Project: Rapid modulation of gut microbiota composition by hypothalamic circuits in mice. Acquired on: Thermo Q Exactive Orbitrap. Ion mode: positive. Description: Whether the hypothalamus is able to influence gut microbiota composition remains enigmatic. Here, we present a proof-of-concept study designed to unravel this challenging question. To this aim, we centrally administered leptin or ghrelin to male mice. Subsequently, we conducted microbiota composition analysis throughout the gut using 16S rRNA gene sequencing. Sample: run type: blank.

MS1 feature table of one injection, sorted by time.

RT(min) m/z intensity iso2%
1.73 137.051 2.6e4 -
1.73 153.077 1.9e4 -
1.73 425.287 1.8e4 -
1.84 222.135 2.1e4 -
1.84 187.087 1.6e4 -
1.90 76.039 3.3e5 -
1.90 520.333 8.7e4 -
1.90 270.191 1.8e4 -
1.90 133.076 1.6e4 -
1.95 476.306 1.7e5 -
1.95 138.055 2.6e4 -
1.95 196.108 2.0e4 -
2.00 340.047 2.1e4 -
2.00 137.102 1.9e4 -
2.00 127.962 1.6e4 -
2.06 80.033 2.7e4 -
2.06 92.059 1.7e4 -
2.11 60.081 2.9e5 -
2.11 84.044 1.0e5 -
2.11 68.045 2.0e4 -
2.11 225.196 1.9e4 -
2.11 138.102 1.8e4 -
2.11 384.346 1.8e4 -
2.11 82.065 1.7e4 -
2.11 65.026 1.2e4 -
2.17 83.080 1.7e5 -
2.17 81.042 8.9e4 -
2.17 83.068 5.4e4 -
2.17 564.359 4.6e4 -
2.17 171.138 2.3e4 -
2.17 608.385 2.0e4 -
2.17 392.315 1.8e4 -
2.17 198.907 1.8e4 -
2.17 132.091 1.5e4 -
2.17 188.165 1.4e4 -
2.22 96.057 6.1e4 -
2.22 81.065 4.7e4 -
2.22 114.070 3.3e4 -
2.22 115.075 1.9e4 -
2.22 118.091 1.8e4 -
